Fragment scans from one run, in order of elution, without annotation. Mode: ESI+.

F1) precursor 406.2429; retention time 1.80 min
406.2442; 100
391.1132; 23
377.1843; 19
365.1788; 16
347.1326; 20
308.1877; 24
307.2031; 26
281.1816; 54
252.1228; 22
239.1485; 20
238.1434; 16
229.0991; 20
227.1133; 22
212.1222; 24
209.1027; 26
199.0932; 17
196.0928; 18
173.0885; 20
171.1639; 16
167.0514; 16
166.0874; 30
164.0777; 20
158.0479; 19
156.0734; 22
153.0649; 17
152.0799; 23
145.0665; 18
139.0837; 16
137.8913; 17
136.0736; 24
129.1009; 17
128.0719; 31
120.0840; 39
119.0485; 16
110.0722; 27
108.0563; 16

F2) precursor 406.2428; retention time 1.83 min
406.2426; 100
375.3298; 14
371.2060; 15
349.2229; 19
339.2191; 20
323.1961; 16
323.1557; 15
308.1987; 22
307.1946; 20
294.0858; 23
282.1924; 21
281.1861; 47
279.1886; 15
267.1194; 14
238.1392; 22
235.0342; 14
230.1358; 25
225.0541; 20
220.1473; 14
219.0780; 14
210.1503; 23
195.1443; 14
195.1142; 14
183.0075; 14
156.0764; 23
155.0353; 15
152.0829; 19
139.0779; 16
136.0755; 39
129.1001; 21
127.0867; 19
124.0872; 19
122.0700; 16
120.0794; 19
110.0682; 14
94.0629; 14

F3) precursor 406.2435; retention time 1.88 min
406.2431; 100
404.1776; 7
371.1974; 7
366.3344; 8
366.1937; 7
358.1349; 7
349.2238; 7
341.1882; 7
323.1904; 15
307.1989; 8
290.1887; 6
282.1819; 8
281.1865; 25
272.8808; 7
257.1717; 8
238.1449; 13
210.1520; 8
180.0614; 10
178.0760; 6
171.0698; 7
166.0637; 8
164.1161; 7
162.0578; 9
159.0927; 8
158.0841; 10
156.0801; 6
153.0674; 9
152.0799; 10
140.0260; 7
139.0727; 9
136.0779; 12
136.0558; 6
131.0824; 8
126.0643; 7
115.0819; 6
102.0517; 6

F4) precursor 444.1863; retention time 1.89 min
444.1850; 6
314.1220; 7
312.1444; 6
300.0537; 6
289.1909; 6
284.1056; 7
276.1478; 8
271.1281; 6
264.0128; 9
261.0272; 9
259.0911; 7
251.1445; 8
247.0223; 7
241.0943; 8
231.1004; 9
230.0942; 9
225.0731; 8
221.1201; 9
220.1187; 100
216.9735; 6
202.1037; 8
201.1214; 9
187.1039; 9
183.0622; 18
171.1067; 6
164.1136; 7
159.0190; 6
156.0734; 9
150.0014; 6
149.0559; 6
148.0638; 18
138.0665; 6
136.0636; 6
134.0945; 6
126.0564; 9
115.0913; 6

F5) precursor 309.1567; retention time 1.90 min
300.1054; 6
291.0597; 6
280.1166; 8
277.0942; 11
276.0946; 20
275.0896; 93
274.0442; 10
260.0668; 22
259.0174; 9
255.0634; 7
242.0550; 19
232.0681; 7
231.0642; 21
226.0794; 8
225.0743; 68
210.0608; 5
204.1013; 9
188.0446; 15
183.0490; 7
182.0505; 6
181.0485; 100
173.0520; 16
169.0451; 6
168.0500; 6
162.0510; 5
161.0227; 6
156.0766; 9
156.0550; 8
154.0550; 8
151.0384; 47
146.0387; 14
139.0378; 7
136.0790; 6
129.0255; 45
128.0682; 6
110.0353; 8

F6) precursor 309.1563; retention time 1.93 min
280.1250; 9
279.1092; 8
276.0931; 15
275.0900; 100
274.0486; 8
272.1065; 11
261.0713; 7
260.0683; 23
259.0210; 10
249.0535; 7
242.0567; 21
231.0640; 55
227.0815; 7
226.0786; 10
225.0745; 80
214.0185; 8
204.1026; 12
188.0467; 17
187.0744; 8
182.0532; 15
181.0488; 87
175.0721; 8
173.0516; 40
169.0492; 10
167.0404; 8
166.0643; 7
153.0522; 11
152.0376; 7
151.0379; 44
142.0766; 7
132.0375; 10
131.0485; 7
130.0376; 8
129.1008; 10
129.0252; 67
104.1085; 10

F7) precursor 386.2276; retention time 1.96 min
386.2253; 100
341.2098; 9
340.2217; 17
323.1878; 7
289.1096; 7
264.1129; 7
261.1172; 11
251.1508; 9
244.0983; 8
239.1415; 7
218.0641; 11
217.0672; 9
212.0535; 7
209.1256; 7
196.1118; 9
195.1179; 7
187.1410; 7
183.1441; 7
183.1081; 9
181.1005; 7
178.1254; 12
173.1356; 8
169.0639; 7
162.0508; 7
161.1088; 8
156.0741; 18
152.0975; 7
145.0642; 8
144.0764; 8
136.0752; 9
130.0807; 9
129.1066; 13
120.0776; 10
116.0661; 8
110.0717; 37
98.0632; 9

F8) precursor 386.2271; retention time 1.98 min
386.2271; 100
342.2195; 8
340.2270; 28
329.0970; 9
299.0869; 10
293.0876; 9
290.1989; 9
281.1681; 9
278.1565; 11
262.1460; 15
248.0864; 11
229.1954; 9
224.1468; 8
217.0952; 9
213.1199; 8
211.1426; 10
205.1149; 11
194.1126; 10
181.1442; 9
176.1142; 9
176.0404; 9
175.0791; 9
165.0917; 8
162.0523; 13
160.0644; 10
158.0979; 10
156.0750; 38
137.0773; 8
130.0940; 8
129.0963; 12
128.1071; 8
121.1025; 8
110.0697; 61
110.0302; 10
95.0835; 9
95.0596; 13

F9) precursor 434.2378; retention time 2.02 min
434.2401; 100
391.1866; 8
308.1128; 13
301.1361; 9
297.1798; 12
280.1494; 8
277.0922; 8
274.0808; 8
272.9828; 8
271.1581; 8
270.1278; 11
262.1559; 8
258.0610; 8
256.1226; 8
255.1432; 11
248.1551; 8
245.0644; 9
235.9972; 8
233.1349; 10
230.0443; 16
225.0466; 8
223.0689; 8
208.0621; 10
191.0591; 8
187.0785; 10
175.1503; 9
166.0991; 20
164.0816; 8
152.0742; 8
141.0636; 9
139.0693; 8
138.0672; 13
129.1016; 23
127.0472; 11
116.0708; 12
112.0776; 12

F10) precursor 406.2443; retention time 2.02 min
406.2413; 100
389.1332; 17
365.1221; 17
339.2255; 21
333.0898; 20
307.1944; 29
301.3155; 18
298.1048; 21
297.1515; 24
282.1848; 21
281.1835; 33
268.1210; 17
263.3223; 19
263.1642; 27
252.0906; 21
239.1529; 17
230.1367; 39
227.1015; 21
196.1314; 23
192.0595; 20
188.1465; 18
170.0658; 35
162.0489; 21
159.1092; 17
156.0787; 18
152.0803; 47
143.0816; 34
134.0601; 17
130.0899; 17
129.0994; 36
123.1146; 18
122.0557; 17
114.0648; 22
110.0804; 20
103.0270; 17
98.0737; 24

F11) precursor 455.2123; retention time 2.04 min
453.1904; 4
409.2269; 4
348.1815; 6
342.1840; 4
322.1380; 15
320.0899; 4
312.1487; 5
312.1031; 4
308.0009; 4
299.0939; 5
295.1418; 6
294.1471; 10
282.0292; 6
276.1313; 4
264.0742; 5
246.0114; 5
241.0755; 4
232.1419; 4
229.1161; 4
225.7597; 5
224.0736; 21
223.0700; 100
217.1072; 5
199.1858; 4
196.0758; 4
195.0754; 61
191.0782; 6
182.1264; 4
169.0949; 4
167.0805; 5
162.0524; 6
155.0826; 4
155.0164; 4
146.0282; 4
122.0601; 5
116.0712; 10

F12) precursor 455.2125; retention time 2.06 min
453.3032; 3
453.2310; 4
399.7045; 3
340.1536; 4
323.1416; 6
322.1388; 9
310.1606; 3
295.1438; 3
294.1420; 11
267.1159; 5
264.0185; 8
246.0102; 4
241.0846; 5
232.1418; 5
231.1133; 3
224.0725; 8
223.0704; 100
222.0703; 3
213.0874; 6
196.0797; 7
195.0754; 58
192.9512; 3
186.1074; 3
184.0567; 4
179.0799; 3
167.0860; 4
166.0496; 3
162.0520; 4
161.0693; 4
158.0729; 4
152.0694; 3
151.0844; 4
122.0610; 4
116.0707; 15
110.0706; 3
103.0580; 3

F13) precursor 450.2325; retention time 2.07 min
450.2360; 100
394.0063; 10
364.1273; 9
325.1131; 10
313.1746; 10
305.1574; 8
283.1414; 9
282.0242; 9
279.1486; 9
275.0588; 10
264.1678; 15
246.0029; 11
243.1263; 13
239.7412; 8
237.0649; 9
235.1543; 24
228.0642; 9
223.0736; 14
212.1287; 9
211.0840; 9
208.0621; 12
196.0950; 9
191.1002; 9
184.9783; 9
166.0952; 22
164.0849; 13
161.0633; 9
156.0764; 20
153.1040; 11
152.0803; 12
139.0686; 13
138.0644; 22
136.0720; 11
129.0988; 11
116.0670; 12
108.0872; 10

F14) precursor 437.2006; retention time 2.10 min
435.2415; 20
435.1555; 8
435.1037; 8
434.2375; 19
372.1292; 9
361.2393; 9
347.1928; 8
336.1296; 8
314.0131; 9
295.0871; 12
266.1036; 9
232.1137; 11
231.1123; 63
231.0436; 13
230.0425; 100
228.0705; 13
223.0699; 14
215.1330; 11
214.0858; 49
208.0939; 8
196.1315; 8
196.0825; 9
195.0751; 22
188.0690; 18
186.0913; 19
185.1083; 10
168.0797; 12
162.0557; 18
158.0962; 61
157.0625; 9
139.0681; 18
132.0736; 9
130.0640; 11
129.0964; 11
111.0816; 8
102.0568; 12

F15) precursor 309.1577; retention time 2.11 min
280.1244; 4
276.0943; 16
275.0911; 100
274.0474; 5
263.0722; 4
261.0722; 5
260.0683; 15
259.0547; 4
242.0584; 9
232.0686; 4
231.0646; 39
226.0761; 8
225.0749; 64
214.0270; 4
207.0596; 4
203.0697; 5
202.0633; 4
198.0596; 5
189.0542; 4
188.0467; 10
187.0780; 4
182.0522; 5
181.0492; 80
173.0513; 23
169.0486; 4
164.0456; 5
160.0495; 4
153.0528; 8
151.0379; 22
146.0353; 6
142.0718; 4
138.0339; 4
132.0379; 5
129.0255; 48
125.0589; 4
104.1066; 5

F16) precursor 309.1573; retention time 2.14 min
291.0645; 4
280.1205; 6
276.0916; 17
275.0912; 100
274.0490; 6
271.0961; 4
269.0772; 4
263.0697; 4
261.0685; 6
260.0663; 21
259.0587; 5
247.0577; 4
242.0570; 9
234.0683; 5
232.0672; 6
231.0648; 36
226.0784; 9
225.0748; 67
215.0337; 4
214.0629; 4
203.0689; 8
188.0448; 11
184.0632; 4
182.0526; 11
181.0495; 72
173.0513; 19
169.0508; 4
164.0452; 4
162.0507; 4
160.0487; 7
153.0535; 9
151.0382; 30
146.0352; 9
129.0257; 55
128.0607; 4
104.1079; 6

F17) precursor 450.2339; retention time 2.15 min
450.2339; 100
448.2177; 14
413.1490; 9
356.1606; 11
313.1729; 9
301.1793; 9
279.0124; 10
277.1686; 10
270.1254; 15
266.1115; 11
264.0151; 13
252.1178; 11
246.0101; 10
245.0695; 10
237.0903; 13
236.0928; 12
235.1524; 17
234.1098; 9
225.0744; 8
224.1099; 9
220.1276; 10
202.0323; 10
198.0751; 9
190.0561; 10
188.0733; 11
180.1038; 8
180.0684; 10
166.0988; 9
150.1045; 15
149.0317; 9
138.0641; 25
134.1047; 9
130.0534; 11
122.0713; 13
120.0854; 9
81.9959; 8

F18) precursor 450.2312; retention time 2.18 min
450.2327; 100
388.2044; 12
313.1700; 14
303.1227; 16
301.1451; 19
287.1494; 12
272.1787; 17
270.1317; 13
268.1209; 13
264.0215; 30
249.1640; 12
245.9957; 17
245.1822; 15
234.1269; 15
233.9202; 12
232.1017; 18
231.1101; 15
208.0577; 14
207.0726; 13
201.1278; 14
200.1521; 12
198.0788; 12
196.1015; 13
177.9525; 14
176.0089; 16
173.1316; 15
168.0833; 15
166.0989; 34
164.0362; 12
162.0522; 12
138.0633; 47
136.0767; 26
132.1002; 12
129.1026; 14
122.0664; 16
98.0939; 16

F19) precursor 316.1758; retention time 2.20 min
316.1765; 20
275.0941; 6
272.1457; 7
269.1380; 4
238.0623; 5
216.0751; 9
216.0033; 4
211.1371; 7
210.1329; 37
209.1238; 5
199.0822; 4
195.0799; 4
193.1263; 10
192.1240; 49
191.1129; 4
187.1104; 5
176.0945; 6
173.1247; 10
173.0914; 5
166.0316; 4
164.9998; 5
163.0974; 9
159.1114; 17
156.0704; 7
151.0797; 9
150.0770; 100
146.0628; 6
146.0426; 4
140.0157; 5
133.0490; 5
132.0783; 6
120.0700; 4
110.0698; 5
108.0526; 9
107.0485; 32
95.0680; 5

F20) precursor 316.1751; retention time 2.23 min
316.1741; 31
298.1633; 4
269.1392; 7
262.0250; 5
261.1268; 4
260.0644; 7
256.1444; 5
255.1094; 7
212.1385; 4
211.1327; 5
211.0968; 7
210.1352; 41
210.1012; 5
198.0670; 4
197.0370; 4
195.0812; 5
192.1235; 50
187.1088; 4
173.1273; 9
172.1452; 5
166.0279; 5
164.1038; 5
163.0967; 19
162.0605; 5
159.1132; 26
151.0802; 11
150.0768; 100
149.0734; 6
148.0746; 7
133.0560; 7
123.0714; 5
116.0733; 7
114.0894; 5
109.0503; 4
108.0520; 7
107.0492; 29

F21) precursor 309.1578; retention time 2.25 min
280.1202; 9
277.0953; 4
276.0938; 15
275.0911; 100
274.0845; 3
274.0463; 4
263.0713; 5
260.0666; 22
259.0583; 4
259.0228; 3
242.0583; 10
232.0670; 6
231.0645; 42
227.0825; 3
226.0786; 10
225.0752; 76
216.0388; 3
214.0626; 3
203.0694; 5
202.0614; 5
198.0619; 4
189.0530; 3
188.0468; 11
184.0614; 4
182.0509; 9
181.0495; 74
173.0509; 21
169.0514; 5
153.0529; 9
151.0383; 27
146.0353; 9
142.0781; 3
138.0311; 4
132.0381; 3
129.0254; 52
104.1067; 5

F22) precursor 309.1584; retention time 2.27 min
280.1217; 8
276.0946; 16
275.0916; 100
275.0556; 4
274.0466; 5
263.0696; 7
261.0704; 5
260.0677; 22
259.0598; 5
242.0565; 11
232.0681; 6
231.0648; 38
226.0783; 12
225.0754; 87
216.0410; 3
215.0324; 4
214.0623; 5
203.0705; 5
202.0628; 5
188.0470; 11
184.0588; 4
182.0516; 10
181.0493; 85
173.0519; 25
169.0502; 5
164.0473; 3
160.0496; 4
153.0537; 9
151.0379; 28
146.0350; 10
142.0405; 3
138.0320; 5
132.0391; 4
129.0258; 62
115.0285; 4
104.1063; 6

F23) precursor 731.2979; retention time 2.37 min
731.3050; 9
618.3020; 15
617.3151; 12
603.2921; 16
560.2597; 20
559.3693; 8
559.2375; 27
558.2288; 100
526.0597; 8
500.1638; 15
500.1307; 13
499.1659; 21
487.2088; 8
468.3056; 8
444.0949; 9
443.1600; 8
441.1257; 10
427.1377; 16
422.1302; 8
396.1165; 14
395.1081; 9
345.0992; 13
329.9120; 9
323.0735; 8
309.1548; 13
285.1922; 8
272.0573; 8
261.1268; 8
231.1064; 10
211.1167; 8
188.0634; 9
178.0691; 11
173.1278; 9
172.0675; 8
96.0434; 8
88.9278; 8

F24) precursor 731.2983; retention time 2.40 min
713.2355; 9
619.3486; 10
618.2932; 16
617.2999; 18
613.1852; 20
604.2665; 18
603.2927; 15
560.2374; 19
559.2347; 41
558.2298; 100
544.2273; 15
519.5510; 10
500.1640; 10
499.1618; 32
469.1574; 10
465.1019; 10
443.0941; 11
427.1361; 16
405.0394; 10
394.0734; 10
375.0677; 10
345.1825; 12
311.1182; 9
291.0527; 14
284.0988; 11
259.0901; 13
243.1426; 9
231.0286; 9
216.1400; 9
215.1347; 10
213.1199; 9
207.0704; 10
203.0942; 15
168.0687; 9
152.0680; 14
141.0628; 9

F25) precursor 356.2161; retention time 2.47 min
356.2148; 100
354.2115; 15
320.8443; 15
311.1997; 17
310.2122; 61
277.0868; 19
249.1043; 17
246.1526; 15
229.1435; 20
224.1310; 15
221.0944; 22
220.1178; 18
215.1424; 24
215.0979; 17
214.1517; 16
209.0977; 22
197.1265; 53
196.1443; 49
188.1047; 17
182.1211; 26
181.0691; 16
175.1159; 23
169.1010; 18
167.0761; 18
157.0957; 19
156.0773; 31
148.0765; 32
141.0652; 18
138.0892; 15
135.0977; 15
129.1025; 33
129.0655; 29
120.0845; 25
116.0682; 32
112.0832; 17
110.0716; 51

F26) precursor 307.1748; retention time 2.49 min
291.0614; 6
280.1200; 9
276.0917; 14
275.0904; 100
274.0507; 6
269.0802; 5
261.0707; 7
260.0667; 26
259.0270; 5
242.0569; 10
232.0685; 6
231.0645; 40
227.0945; 5
226.0800; 10
225.0750; 80
214.0605; 6
203.0697; 6
202.0583; 9
188.0464; 8
184.0589; 6
182.0507; 12
181.0489; 88
173.0525; 28
169.0498; 6
168.0492; 5
164.0435; 5
160.0463; 5
153.0539; 11
151.0377; 32
146.0336; 10
142.0403; 5
139.0370; 5
129.0249; 57
121.0605; 5
112.0856; 9
104.1086; 5

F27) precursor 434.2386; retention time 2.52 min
434.2401; 100
432.2328; 8
432.2031; 8
416.2367; 16
359.0812; 9
350.1724; 9
344.1356; 8
323.1316; 10
297.1782; 16
270.1307; 17
254.1391; 13
252.0952; 10
244.1116; 10
235.1372; 8
223.0699; 13
219.1587; 10
215.1066; 9
213.1206; 10
206.0840; 9
201.1232; 11
198.0726; 10
195.0730; 11
187.0817; 11
180.0694; 10
166.0951; 9
165.0739; 10
159.0752; 8
150.0970; 9
148.0857; 12
139.0775; 9
138.0647; 14
136.0726; 10
129.0998; 12
122.0699; 30
116.0720; 12
98.0964; 11

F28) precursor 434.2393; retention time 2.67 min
434.2386; 100
432.2185; 15
405.1012; 8
371.2282; 8
313.1703; 7
295.1615; 9
270.1269; 7
253.1323; 11
235.1471; 7
224.0763; 10
223.0699; 45
220.1004; 8
210.0808; 8
201.1245; 8
195.0751; 82
187.1125; 7
161.0711; 7
158.0887; 7
151.0860; 8
150.1025; 16
149.0736; 10
148.0851; 18
138.0671; 14
136.0749; 8
133.0728; 10
130.0834; 7
129.0981; 13
122.0941; 8
122.0704; 31
121.0771; 8
121.0718; 7
120.0787; 9
116.0702; 17
110.0716; 10
107.0505; 11
102.0517; 7

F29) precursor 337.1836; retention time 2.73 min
335.1641; 27
313.1573; 22
267.1094; 19
255.1023; 23
245.1176; 19
233.1590; 25
221.1694; 28
216.1360; 18
208.1443; 22
208.0909; 18
206.1172; 20
203.0898; 20
196.1520; 22
192.0999; 90
191.1156; 20
187.1115; 46
178.0920; 18
175.0853; 19
174.0640; 19
173.1028; 19
169.0941; 27
168.1276; 24
146.0947; 18
138.0874; 23
137.1049; 40
137.0623; 18
136.0744; 23
130.0842; 37
129.0995; 24
128.0689; 19
121.0660; 21
120.0821; 100
119.0840; 20
110.0711; 41
105.0666; 22
102.0888; 23

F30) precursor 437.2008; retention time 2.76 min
435.2346; 16
434.2338; 17
422.1959; 10
328.1268; 9
294.1362; 11
285.1271; 8
256.1243; 10
255.1113; 10
252.1217; 10
251.0999; 8
244.0981; 10
230.1603; 9
224.0736; 12
223.0704; 100
216.1250; 15
213.1261; 10
210.0720; 10
209.0928; 13
196.0793; 25
195.0759; 89
188.0702; 10
183.0948; 8
179.0863; 9
167.0814; 10
166.1225; 9
149.0707; 9
140.0735; 10
136.0724; 9
130.0455; 12
129.1029; 9
128.0734; 10
122.0711; 14
120.0792; 9
116.0685; 12
110.0718; 11
95.0485; 11

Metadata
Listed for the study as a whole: Homo sapiens, Rattus norvegicus
Acquired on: maXis
Preparation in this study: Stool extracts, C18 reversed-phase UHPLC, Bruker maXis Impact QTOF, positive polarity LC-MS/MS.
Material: stool
Method: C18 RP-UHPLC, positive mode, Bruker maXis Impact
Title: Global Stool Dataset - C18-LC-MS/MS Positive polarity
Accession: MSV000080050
